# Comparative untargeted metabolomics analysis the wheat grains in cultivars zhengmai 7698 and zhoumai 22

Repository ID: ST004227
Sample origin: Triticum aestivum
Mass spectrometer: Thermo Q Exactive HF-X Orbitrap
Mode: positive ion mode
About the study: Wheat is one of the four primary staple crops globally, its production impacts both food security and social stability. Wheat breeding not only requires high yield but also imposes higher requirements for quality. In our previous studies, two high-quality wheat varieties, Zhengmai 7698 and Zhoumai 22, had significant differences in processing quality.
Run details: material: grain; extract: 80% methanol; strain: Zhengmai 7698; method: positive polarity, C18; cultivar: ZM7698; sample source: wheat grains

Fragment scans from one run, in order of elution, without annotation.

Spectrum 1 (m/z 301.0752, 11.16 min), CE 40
95.0861 21
189.0163 21
245.0786 59
269.0632 18
270.9763 20
283.2816 26
284.9913 28
287.0073 18
301.0777 999

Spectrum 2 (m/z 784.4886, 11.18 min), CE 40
60.0815 40
86.0969 229
124.9999 187
184.0732 999
461.2040 41

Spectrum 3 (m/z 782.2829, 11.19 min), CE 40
86.0969 225
124.9999 180
184.0733 999

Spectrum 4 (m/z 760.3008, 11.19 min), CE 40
60.0815 42
86.0969 220
125.0000 193
184.0733 999
185.0770 108

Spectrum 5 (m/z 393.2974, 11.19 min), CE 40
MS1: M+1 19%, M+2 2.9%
81.0703 11
105.0699 6
159.1170 5
281.1721 12
300.9379 5
300.9793 17
393.2975 999

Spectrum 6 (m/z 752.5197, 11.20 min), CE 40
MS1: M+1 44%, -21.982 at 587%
55.0550 81
57.0706 153
67.0549 226
71.0736 119
71.0861 89
81.0704 223
86.0969 740
95.0859 218
109.1013 86
124.9999 133
146.9816 999
184.0733 708
262.2526 217
300.9608 92
547.4710 87
569.4537 504
693.4460 553
752.5168 667

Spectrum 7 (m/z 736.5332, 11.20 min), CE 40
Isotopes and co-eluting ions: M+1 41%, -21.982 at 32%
60.0816 19
86.0970 112
87.1002 23
125.0001 90
184.0736 436
185.0771 122
186.0780 62
216.0847 43
320.2546 19
482.3087 38
736.5322 999

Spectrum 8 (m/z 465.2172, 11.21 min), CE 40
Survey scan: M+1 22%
90.9771 352
329.2426 999
330.2457 48
397.2303 187

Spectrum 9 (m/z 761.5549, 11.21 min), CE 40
81.0705 43
86.0970 208
120.9664 47
125.0000 181
184.0735 999
185.0771 189
186.0780 69
337.2737 52
457.2327 417

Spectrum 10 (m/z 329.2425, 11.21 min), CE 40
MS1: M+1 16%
297.0466 9
298.3112 7
300.9409 6
300.9831 8
329.2424 999

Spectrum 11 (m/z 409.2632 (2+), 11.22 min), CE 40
61.0291 84
67.0550 126
81.0705 189
90.9771 337
95.0860 141
98.9758 77
158.9641 85
226.9517 89
272.9447 142
300.9601 80
319.1947 999
320.1979 169
337.2051 704
337.2721 101
338.2085 121
351.2215 83
409.2605 764
499.3275 193

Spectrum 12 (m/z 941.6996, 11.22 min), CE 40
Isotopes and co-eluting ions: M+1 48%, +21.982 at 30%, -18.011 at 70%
67.0548 999
79.0546 353
81.0703 924
85.0290 378
91.0545 423
93.0699 352
95.0858 788
97.0285 354
109.1016 466
300.9574 734
329.2414 401
335.2205 597
406.1399 343
522.3115 584
684.3613 369
835.5917 387
853.6127 587
923.6880 495

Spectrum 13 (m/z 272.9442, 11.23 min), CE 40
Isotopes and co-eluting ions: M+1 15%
90.9771 999
204.9573 198

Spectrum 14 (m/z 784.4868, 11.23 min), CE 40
60.0815 40
86.0969 217
124.9377 65
124.9999 180
184.0733 999
461.2040 142

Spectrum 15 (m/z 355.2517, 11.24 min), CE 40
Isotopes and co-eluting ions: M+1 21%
56.9667 120
73.0488 232
91.0593 235
268.9782 107
285.0095 210
323.2256 270
341.2361 999
342.2394 84

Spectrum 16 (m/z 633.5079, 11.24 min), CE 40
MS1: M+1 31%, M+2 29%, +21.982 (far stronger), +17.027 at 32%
55.0551 114
67.0549 189
69.0706 98
79.0548 106
81.0705 261
83.0861 87
93.0705 116
95.0859 231
105.0700 69
107.0858 65
109.1013 86
261.2217 57
300.9536 149
337.2737 382
353.2658 104
599.5027 63
615.4978 62
633.5052 999

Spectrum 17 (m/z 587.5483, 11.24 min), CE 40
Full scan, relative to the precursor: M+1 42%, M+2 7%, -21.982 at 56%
300.9697 13
587.5484 999

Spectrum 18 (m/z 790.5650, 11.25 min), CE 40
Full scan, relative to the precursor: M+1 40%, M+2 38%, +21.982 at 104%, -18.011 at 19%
60.0815 41
81.0706 47
86.0970 284
125.0000 196
146.9818 67
184.0735 999
185.0770 43
321.2278 42

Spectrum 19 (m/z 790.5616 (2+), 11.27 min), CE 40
125.0000 159
146.9819 50
184.0735 999
185.0771 53
321.2278 45
731.4625 70
772.5477 92
790.5514 466

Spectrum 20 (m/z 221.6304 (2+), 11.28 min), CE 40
58.0659 423
90.9771 999
96.0812 119
138.0912 191
162.1275 69

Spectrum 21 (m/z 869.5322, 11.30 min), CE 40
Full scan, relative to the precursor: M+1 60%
186.8239 257
300.9652 999
356.2665 228
689.6761 263
710.3902 243
801.5584 461

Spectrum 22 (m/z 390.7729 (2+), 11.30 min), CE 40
57.0707 68
71.0736 83
86.0970 389
95.0860 68
125.0001 143
149.0234 159
163.0157 157
214.2301 105
214.2565 144
303.2170 346
304.2203 88
321.2275 999
322.2299 270
323.2262 75
335.2437 89
339.2377 194
478.3292 815
479.3323 194

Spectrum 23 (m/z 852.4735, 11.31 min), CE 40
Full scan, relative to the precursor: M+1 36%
65.9924 41
81.0704 47
124.9379 295
142.9483 72
184.0735 137
300.9380 100
300.9911 101
351.0781 61
448.2084 76
461.2045 999
645.7120 51
709.3345 51
784.4826 614
785.4767 85

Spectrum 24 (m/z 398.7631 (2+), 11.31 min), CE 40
56.9643 93
86.0954 403
86.1020 57
95.0844 59
124.9998 143
163.0156 180
184.0734 59
262.9226 58
300.9602 70
313.2052 89
319.1944 999
320.1978 184
337.2049 717
338.2082 130
351.2202 103
419.2546 61
478.3292 746
479.3320 190

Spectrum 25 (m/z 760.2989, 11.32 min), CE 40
86.0969 195
125.0000 177
184.0734 999
185.0770 186

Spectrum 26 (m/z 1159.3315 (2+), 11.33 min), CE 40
227.4558 45
300.9385 58
300.9801 163
478.3360 43
502.3299 87
597.4856 154
598.4897 44
710.5175 83
721.4798 248
722.4780 111
780.5507 999
781.5516 384
782.5588 73
838.4938 40
1152.9066 43
1538.1143 171
1539.1089 190
1540.1179 56

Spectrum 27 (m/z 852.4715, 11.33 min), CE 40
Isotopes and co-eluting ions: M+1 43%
81.0699 95
124.9374 334
124.9978 76
300.9462 391
300.9893 145
461.2029 999
466.2154 106
504.2450 90
535.1109 79
710.3325 165
784.4796 669

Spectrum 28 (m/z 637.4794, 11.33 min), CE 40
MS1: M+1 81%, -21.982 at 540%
178.8521 9
300.9482 18
300.9871 12
431.4121 13
493.5863 10
637.4800 999

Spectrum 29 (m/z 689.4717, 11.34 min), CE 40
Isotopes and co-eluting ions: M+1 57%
67.0547 43
67.9079 38
86.0971 51
114.9064 43
174.9799 48
184.0740 47
219.2534 83
219.2747 138
242.9191 43
247.1359 46
300.9745 83
301.0421 44
689.4728 999

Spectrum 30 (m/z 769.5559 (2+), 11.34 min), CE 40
124.9999 268
163.0157 201
181.0262 45
182.9906 69
184.0735 583
185.0772 62
300.9807 47
443.2539 67
478.3290 353
479.3326 48
502.3288 999
503.3323 171
575.5027 53
780.5414 124
781.5419 56
1036.7791 208
1037.7823 105
1060.7733 61

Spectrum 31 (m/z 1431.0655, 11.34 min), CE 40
146.9819 299
184.0734 45
300.9185 63
300.9752 155
597.4822 75
721.4785 165
780.5509 999
781.5481 128

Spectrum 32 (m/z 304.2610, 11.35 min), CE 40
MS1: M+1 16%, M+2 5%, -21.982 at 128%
74.0124 6
75.0453 6
90.9772 137
145.9431 7
218.8682 10
236.9087 20
300.9532 21
304.2611 999

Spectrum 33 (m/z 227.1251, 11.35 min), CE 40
90.9770 999
158.9641 185
227.1227 49

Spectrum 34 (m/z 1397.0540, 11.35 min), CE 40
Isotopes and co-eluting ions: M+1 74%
146.9817 334
149.8745 106
300.9388 508
301.0018 361
409.3698 98
715.8870 142
721.4761 285
780.5501 999
1048.5608 108

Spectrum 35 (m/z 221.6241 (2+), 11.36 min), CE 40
58.0659 308
90.9771 999
96.0813 114
138.0913 166
162.1282 53
192.9847 44
300.9580 94

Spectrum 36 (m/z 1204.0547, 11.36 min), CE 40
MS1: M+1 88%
86.0973 77
105.1094 60
300.9383 98
300.9806 260
301.9514 64
587.5473 999
588.5508 73
604.8636 66
674.3905 71
710.4952 129
1040.7875 76
1103.9731 72

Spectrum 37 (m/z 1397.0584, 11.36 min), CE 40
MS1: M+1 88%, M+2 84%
146.9817 279
162.0323 98
164.9249 93
218.0803 493
218.1056 130
260.0295 91
300.9763 170
415.9941 111
475.9655 118
497.9208 107
721.4694 181
780.5533 999
781.5526 191
1284.8928 111

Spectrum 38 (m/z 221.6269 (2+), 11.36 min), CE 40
58.0659 377
90.9771 999
96.0812 126
138.0912 173
162.1278 56
192.9849 53
300.9507 83

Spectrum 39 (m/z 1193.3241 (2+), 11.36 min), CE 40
189.0786 85
296.5635 78
300.9339 162
300.9747 475
507.4774 83
597.4833 93
710.0422 115
721.4745 208
780.5504 999
781.5499 408
923.3451 97
1538.0968 215
1539.0956 208

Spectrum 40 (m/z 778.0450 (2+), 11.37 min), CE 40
125.0001 389
136.9311 218
146.9818 718
154.9420 158
163.0156 205
180.9571 193
184.0735 999
319.1956 230
473.1985 419
478.3293 467
502.3299 516
595.4689 454
649.4224 278
649.9259 190
719.4617 898
760.4913 162
778.0412 557
1052.7484 158

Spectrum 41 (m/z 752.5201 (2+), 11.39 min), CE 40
109.1013 16
120.9651 18
124.9999 16
146.9817 292
157.7408 14
164.0083 14
184.0731 127
221.6459 29
221.6667 25
300.9336 26
300.9869 27
380.3606 15
547.4621 28
569.4538 138
693.4456 266
694.4430 35
709.4827 22
752.5137 999

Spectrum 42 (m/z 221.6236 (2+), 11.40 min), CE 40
58.0659 319
90.9771 999
96.0814 90
138.0914 151
162.1277 44
192.9852 63
213.7773 158

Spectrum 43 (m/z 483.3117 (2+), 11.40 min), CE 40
67.0548 494
69.0705 449
81.0705 524
95.0860 567
143.0193 472
155.0190 885
173.0302 483
185.0298 349
211.0638 507
213.9018 593
303.2162 426
321.2278 894
323.2436 427
342.1778 774
342.6791 356
343.1863 999
343.6870 343
451.3540 764

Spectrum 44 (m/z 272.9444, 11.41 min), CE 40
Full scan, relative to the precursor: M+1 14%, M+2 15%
90.9771 999
204.9572 210

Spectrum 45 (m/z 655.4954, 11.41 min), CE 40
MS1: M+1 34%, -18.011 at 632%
81.0703 14
248.0154 12
271.7260 13
300.9566 76
319.2264 13
339.9166 13
655.4902 999

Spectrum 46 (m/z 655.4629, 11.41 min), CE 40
60.0371 330
81.0701 341
237.0796 450
300.9495 999
599.1832 303
610.3840 315

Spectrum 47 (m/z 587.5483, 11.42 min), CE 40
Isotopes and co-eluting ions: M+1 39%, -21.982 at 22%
300.9802 12
587.5485 999

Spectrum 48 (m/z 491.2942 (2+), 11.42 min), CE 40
81.0706 75
90.9772 61
95.0860 56
97.0290 66
98.9758 96
110.9759 61
158.9972 64
170.9970 88
213.7932 161
319.1944 238
337.2056 151
339.2218 56
350.1668 336
350.6682 83
351.1748 253
351.6779 63
355.2579 127
491.2950 999

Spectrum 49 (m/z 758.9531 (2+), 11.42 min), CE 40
125.0000 137
184.0734 999

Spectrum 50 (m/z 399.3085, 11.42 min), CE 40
56.9656 210
57.0707 47
71.0737 102
71.9526 46
86.0970 485
98.9847 48
110.9756 55
125.0000 188
163.0155 167
184.0736 77
313.2052 104
319.1945 999
320.1979 195
337.2049 680
338.2086 155
351.2208 60
399.3082 188

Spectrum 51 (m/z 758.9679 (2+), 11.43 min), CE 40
125.0000 147
184.0733 999

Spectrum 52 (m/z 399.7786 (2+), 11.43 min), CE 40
56.9646 161
71.0724 80
86.0956 548
87.0990 104
125.0000 215
163.0155 236
184.0736 92
313.2048 102
319.1943 999
320.1980 758
321.1985 100
337.2050 622
338.2083 520
339.2101 72
351.2208 91
478.3291 580
479.3324 809
480.3351 140

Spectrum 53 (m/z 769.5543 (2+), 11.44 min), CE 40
124.9998 245
163.0153 201
181.0256 52
182.9904 58
184.0732 396
215.4492 109
313.2736 58
443.2534 56
457.2283 76
478.3288 360
479.3311 61
502.3283 999
503.3314 192
575.5030 77
780.5417 146
1036.7766 194
1037.7842 105
1060.7784 61

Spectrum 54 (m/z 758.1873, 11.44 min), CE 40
86.0969 205
125.0000 174
184.0733 999

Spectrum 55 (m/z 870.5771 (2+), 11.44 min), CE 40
124.9999 200
158.9959 73
184.0737 999
216.0778 439
300.9516 105
319.1942 185
321.2101 146
337.2032 165
339.2194 143
502.3279 142
575.4996 115
758.5618 95
759.5659 81
802.5245 113
870.5708 814
981.5779 65
1078.7783 101
1079.7754 96

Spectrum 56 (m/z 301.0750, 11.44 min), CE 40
95.0856 25
151.0748 38
215.2468 203
215.2734 58
245.0788 70
267.8990 27
270.9754 34
301.0780 999

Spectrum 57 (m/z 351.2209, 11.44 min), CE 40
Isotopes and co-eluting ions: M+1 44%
56.9656 194
71.9527 45
90.9771 229
110.9758 51
282.9051 112
319.1945 999
320.1973 89
337.2050 732
338.2073 76
351.2167 99

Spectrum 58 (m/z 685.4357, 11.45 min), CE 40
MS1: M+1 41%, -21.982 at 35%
60.0450 6
81.0702 6
161.0298 5
184.0731 5
270.1411 5
300.9735 16
321.2280 10
666.6409 5
667.6462 6
670.4180 9
685.4354 999

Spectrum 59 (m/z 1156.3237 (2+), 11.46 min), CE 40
162.9475 91
163.0154 178
180.9578 155
184.0732 144
198.0893 76
198.9680 87
300.9670 175
319.1940 113
337.2057 85
478.3291 240
502.3295 350
503.3295 85
649.4247 75
777.5422 388
778.0455 382
778.5475 109
1028.7043 66
1156.3273 999

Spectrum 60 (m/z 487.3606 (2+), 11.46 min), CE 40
90.9771 297
136.9308 29
154.9421 34
161.0300 33
172.9529 20
213.9307 157
220.9348 122
282.9047 76
288.9218 194
300.9458 21
350.8927 243
418.8799 152
448.2287 60
448.7303 30
455.1908 37
455.3247 25
473.1975 92
487.3613 999
